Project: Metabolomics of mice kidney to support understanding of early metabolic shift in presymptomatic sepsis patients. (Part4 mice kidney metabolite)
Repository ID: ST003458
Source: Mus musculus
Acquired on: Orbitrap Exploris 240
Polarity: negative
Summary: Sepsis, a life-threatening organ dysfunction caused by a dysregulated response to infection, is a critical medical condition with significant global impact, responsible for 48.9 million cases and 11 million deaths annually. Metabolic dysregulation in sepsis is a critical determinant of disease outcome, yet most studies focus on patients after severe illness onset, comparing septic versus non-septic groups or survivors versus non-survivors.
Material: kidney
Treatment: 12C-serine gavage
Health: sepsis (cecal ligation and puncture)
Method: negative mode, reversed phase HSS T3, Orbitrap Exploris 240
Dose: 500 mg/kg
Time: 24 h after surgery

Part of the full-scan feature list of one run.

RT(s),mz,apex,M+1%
300,346.047,5.7e5,-
300,336.018,5.2e5,-
300,325.989,4.9e5,-
303,259.130,6.9e6,12
303,89.024,4.7e5,-
303,267.073,4.6e7,11
303,381.066,7.1e6,12
303,112.986,6.8e6,2
303,325.108,6.0e6,11
303,535.154,4.2e6,25
303,231.932,2.0e6,-
303,303.050,1.7e6,15
303,330.069,1.7e6,11
303,187.942,1.6e6,-
303,803.235,9.9e5,36
303,202.079,8.2e5,13
303,320.173,5.7e5,15
303,896.233,4.8e5,-
303,413.004,4.6e5,20
304,360.071,8.9e6,12
304,628.152,2.1e6,24
305,391.938,5.5e5,14
307,187.109,9.0e5,-
307,215.869,4.3e5,-
308,201.125,3.1e6,10
308,225.897,7.4e5,3
308,135.902,6.5e5,3
308,336.018,6.0e5,-
308,325.990,6.0e5,-
308,346.046,5.8e5,-
308,162.839,4.3e5,3
308,160.842,4.2e5,-
310,324.978,5.2e5,-
310,380.005,4.4e5,-
311,235.082,6.8e7,10
311,471.172,2.0e7,20
311,112.986,6.4e6,3
311,349.075,3.3e6,13
311,202.079,9.6e5,13
311,479.158,9.5e5,20
